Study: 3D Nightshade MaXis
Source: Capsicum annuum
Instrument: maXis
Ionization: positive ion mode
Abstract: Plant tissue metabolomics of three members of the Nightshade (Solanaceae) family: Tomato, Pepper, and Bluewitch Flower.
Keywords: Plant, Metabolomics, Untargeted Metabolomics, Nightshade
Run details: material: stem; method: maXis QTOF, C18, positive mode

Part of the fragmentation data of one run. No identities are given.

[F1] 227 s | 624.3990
m/z 124.113 (I=56)
m/z 125.117 (I=6)
m/z 142.121 (I=11)
m/z 238.143 (I=8)
m/z 239.150 (I=6)
m/z 393.973 (I=7)
m/z 442.332 (I=6)
m/z 443.329 (I=6)
m/z 444.345 (I=14)
m/z 460.337 (I=10)
m/z 477.988 (I=8)
m/z 540.004 (I=11)
m/z 622.029 (I=100)
m/z 622.393 (I=35)

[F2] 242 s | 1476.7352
m/z 96.083 (I=7)
m/z 124.113 (I=100)
m/z 125.118 (I=8)
m/z 434.247 (I=16)
m/z 452.259 (I=45)
m/z 453.262 (I=24)
m/z 614.318 (I=24)
m/z 615.319 (I=14)
m/z 902.560 (I=16)
m/z 1046.611 (I=10)
m/z 1048.621 (I=26)
m/z 1049.626 (I=12)
m/z 1050.628 (I=8)
m/z 1476.736 (I=8)

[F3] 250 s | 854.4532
m/z 96.083 (I=10)
m/z 124.113 (I=100)
m/z 125.116 (I=8)
m/z 201.005 (I=5)
m/z 223.156 (I=6)
m/z 279.036 (I=6)
m/z 358.276 (I=8)
m/z 426.334 (I=96)
m/z 427.338 (I=43)
m/z 428.348 (I=16)
m/z 429.354 (I=5)
m/z 444.345 (I=23)
m/z 445.348 (I=5)
m/z 854.459 (I=16)

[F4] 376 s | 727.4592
m/z 641.355 (I=4)
m/z 727.459 (I=100)

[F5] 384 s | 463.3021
m/z 215.093 (I=3)
m/z 337.161 (I=5)
m/z 463.302 (I=100)

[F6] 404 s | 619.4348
m/z 181.122 (I=13)
m/z 268.980 (I=12)
m/z 290.925 (I=14)
m/z 311.948 (I=12)
m/z 393.970 (I=24)
m/z 413.978 (I=15)
m/z 415.977 (I=24)
m/z 455.986 (I=17)
m/z 475.989 (I=24)
m/z 477.990 (I=22)
m/z 540.003 (I=100)
m/z 541.003 (I=15)
m/z 558.023 (I=39)
m/z 619.440 (I=18)

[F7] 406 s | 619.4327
m/z 291.938 (I=21)
m/z 311.944 (I=17)
m/z 351.963 (I=17)
m/z 393.970 (I=25)
m/z 413.975 (I=29)
m/z 475.996 (I=27)
m/z 477.990 (I=19)
m/z 540.005 (I=100)
m/z 558.015 (I=48)

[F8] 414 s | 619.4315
m/z 133.099 (I=19)
m/z 199.148 (I=18)
m/z 221.149 (I=23)
m/z 222.153 (I=16)
m/z 269.939 (I=14)
m/z 329.954 (I=13)
m/z 351.956 (I=29)
m/z 393.965 (I=23)
m/z 395.957 (I=13)
m/z 455.983 (I=16)
m/z 475.989 (I=30)
m/z 477.989 (I=32)
m/z 540.005 (I=100)
m/z 558.014 (I=37)

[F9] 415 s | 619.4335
m/z 145.102 (I=30)
m/z 211.146 (I=21)
m/z 309.954 (I=22)
m/z 393.964 (I=28)
m/z 415.979 (I=32)
m/z 455.986 (I=24)
m/z 475.991 (I=44)
m/z 477.986 (I=40)
m/z 540.002 (I=100)
m/z 558.018 (I=55)

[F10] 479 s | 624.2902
m/z 246.978 (I=3)
m/z 351.956 (I=4)
m/z 393.973 (I=7)
m/z 455.989 (I=6)
m/z 475.989 (I=4)
m/z 477.988 (I=6)
m/z 540.002 (I=14)
m/z 545.251 (I=12)
m/z 558.016 (I=7)
m/z 573.245 (I=6)
m/z 605.277 (I=12)
m/z 606.275 (I=4)
m/z 622.026 (I=100)
m/z 624.292 (I=7)

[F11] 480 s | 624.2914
m/z 393.968 (I=6)
m/z 413.978 (I=5)
m/z 475.987 (I=8)
m/z 477.992 (I=6)
m/z 540.006 (I=21)
m/z 545.252 (I=23)
m/z 546.260 (I=9)
m/z 547.263 (I=4)
m/z 573.251 (I=12)
m/z 574.251 (I=6)
m/z 605.274 (I=25)
m/z 606.277 (I=13)
m/z 622.029 (I=100)
m/z 624.285 (I=12)

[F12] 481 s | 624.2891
m/z 393.969 (I=8)
m/z 455.992 (I=6)
m/z 477.988 (I=11)
m/z 540.007 (I=13)
m/z 545.253 (I=42)
m/z 546.258 (I=16)
m/z 547.260 (I=6)
m/z 558.014 (I=7)
m/z 573.247 (I=15)
m/z 574.252 (I=5)
m/z 605.275 (I=29)
m/z 606.272 (I=7)
m/z 622.028 (I=100)
m/z 624.288 (I=12)

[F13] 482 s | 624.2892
m/z 353.957 (I=4)
m/z 393.967 (I=6)
m/z 413.969 (I=8)
m/z 415.969 (I=4)
m/z 475.992 (I=4)
m/z 477.987 (I=10)
m/z 540.006 (I=20)
m/z 545.254 (I=12)
m/z 546.252 (I=13)
m/z 558.012 (I=11)
m/z 573.252 (I=6)
m/z 605.271 (I=11)
m/z 622.029 (I=100)
m/z 624.284 (I=6)

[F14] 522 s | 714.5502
m/z 135.118 (I=5)
m/z 245.223 (I=7)
m/z 250.251 (I=18)
m/z 262.251 (I=100)
m/z 263.253 (I=22)
m/z 272.256 (I=7)
m/z 280.262 (I=25)
m/z 281.265 (I=9)
m/z 504.474 (I=9)
m/z 516.473 (I=13)
m/z 517.480 (I=5)
m/z 534.489 (I=8)
m/z 535.493 (I=7)
m/z 599.501 (I=5)

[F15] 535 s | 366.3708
m/z 284.293 (I=100)
m/z 285.296 (I=19)
m/z 325.334 (I=6)
m/z 366.370 (I=72)

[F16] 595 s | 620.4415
m/z 160.050 (I=26)
m/z 161.054 (I=2)
m/z 165.091 (I=29)
m/z 166.093 (I=3)
m/z 192.076 (I=100)
m/z 193.080 (I=12)
m/z 540.011 (I=4)

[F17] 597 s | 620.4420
m/z 160.050 (I=33)
m/z 161.053 (I=2)
m/z 165.091 (I=32)
m/z 166.094 (I=2)
m/z 192.076 (I=100)
m/z 193.077 (I=10)
m/z 205.121 (I=3)
m/z 540.004 (I=2)

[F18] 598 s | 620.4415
m/z 160.050 (I=25)
m/z 165.091 (I=23)
m/z 166.099 (I=5)
m/z 192.075 (I=100)
m/z 193.079 (I=8)
